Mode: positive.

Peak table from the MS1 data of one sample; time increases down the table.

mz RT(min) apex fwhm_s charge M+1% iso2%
491.138 7.00 5.1e0 4 - - -
497.147 7.01 2.4e1 5 - - -
100.508 7.01 1.7e1 7 - - -
130.014 7.01 9.1e0 7 - - -
137.979 7.01 8.1e0 3 - - -
183.966 7.01 2.0e0 5 - - -
143.962 7.04 1.3e1 7 - - -
1463.849 7.04 2.0e0 7 - - -
184.994 7.06 7.4e0 3 - - -
156.969 7.07 1.5e1 7 - - -
149.955 7.07 7.1e0 2 - - -
176.974 7.07 5.7e0 8 - - -
137.986 7.07 4.1e0 6 - - -
145.931 7.08 1.4e1 8 - - -
124.956 7.08 4.1e0 3 - - -
153.013 7.08 4.1e0 5 - - -
110.021 7.09 2.1e1 8 - - -
143.044 7.09 5.1e0 6 - - -
159.120 7.13 1.9e1 8 - - -
159.124 7.14 2.3e1 5 - - -
149.136 7.15 3.1e1 6 - - -
115.967 7.15 1.9e1 3 - - -
159.968 7.15 1.5e1 9 - - -
135.126 7.15 1.1e1 4 - - -
362.140 7.15 1.0e1 5 - - -
366.165 7.15 6.1e0 6 - - -
557.180 7.16 2.0e1 2 - - -
130.006 7.17 6.1e0 6 - - -
117.942 7.18 9.7e0 3 - - -
140.955 7.18 3.0e0 4 - - -
111.984 7.19 2.0e1 9 - - -
111.519 7.19 7.1e0 8 - - -
497.156 7.20 1.9e1 3 - - -
112.957 7.20 1.9e1 6 - - -
182.990 7.20 7.3e0 6 - - -
143.963 7.20 9.1e0 11 - - -
114.016 7.21 3.0e0 3 - - -
528.177 7.26 1.7e1 4 - - -
199.992 7.26 8.1e0 3 - - -
159.974 7.26 1.4e1 4 - - -
262.862 7.26 4.1e0 4 - - -
107.085 7.26 2.0e0 4 - - -
169.979 7.29 1.7e1 4 - - -
137.989 7.29 5.1e0 8 - - -
102.512 7.29 3.0e0 3 - - -
149.029 7.30 3.0e0 4 - - -
113.012 7.31 8.1e0 2 - - -
241.884 7.31 1.2e1 4 - - -
111.524 7.31 9.1e0 6 - - -
145.931 7.32 1.0e1 4 - - -
112.960 7.33 1.2e1 9 - - -
153.011 7.33 3.5e0 5 - - -
681.307 7.33 2.0e0 5 - - -
158.005 7.34 1.8e1 10 - - -
112.515 7.34 6.1e0 3 - - -
204.972 7.35 4.1e0 4 - - -
116.985 7.35 3.0e0 3 - - -
112.018 7.36 3.4e1 42 - - -
170.981 7.36 2.0e0 5 - - -
114.973 7.37 1.4e1 8 - - -
112.964 7.37 1.5e1 7 - - -
131.971 7.37 7.1e0 4 - - -
110.020 7.39 2.7e1 14 - - -
156.967 7.40 1.4e1 4 - - -
241.892 7.40 1.0e1 3 - - -
156.971 7.41 1.3e1 8 - - -
226.186 7.42 5.1e0 4 - - -
113.025 7.42 6.1e0 3 - - -
154.997 7.43 1.7e1 6 - - -
102.038 7.43 8.4e0 3 - - -
171.996 7.44 1.4e1 4 - - -
160.970 7.44 3.0e0 6 - - -
195.916 7.44 3.0e0 5 - - -
109.028 7.45 2.0e0 5 - - -
117.940 7.46 8.1e0 3 - - -
101.066 7.46 3.0e0 3 - - -
149.948 7.47 6.1e0 8 - - -
101.511 7.47 2.0e0 5 - - -
119.050 7.47 2.0e0 4 - - -
123.124 7.48 3.0e0 3 - - -
236.941 7.48 8.1e0 6 - - -
165.130 7.49 2.6e1 7 - - -
100.511 7.49 1.8e1 21 - - -
138.984 7.49 7.1e0 3 - - -
115.971 7.52 1.7e1 5 - - -
102.016 7.52 6.7e0 8 - - -
158.006 7.53 1.5e1 8 - - -
100.012 7.53 4.1e0 3 - - -
612.300 7.54 1.8e1 5 - - -
133.105 7.54 9.3e0 4 - - -
102.130 7.54 4.1e0 5 - - -
387.174 7.55 3.1e1 4 - - -
115.967 7.55 1.8e1 6 - - -
426.191 7.55 1.2e1 4 - - -
112.522 7.55 6.1e0 4 - - -
196.152 7.56 1.5e1 8 - - -
384.166 7.56 1.1e1 3 - - -
123.117 7.56 5.1e0 4 - - -
354.243 7.57 3.2e1 5 - - -
135.123 7.57 2.2e1 5 - - -
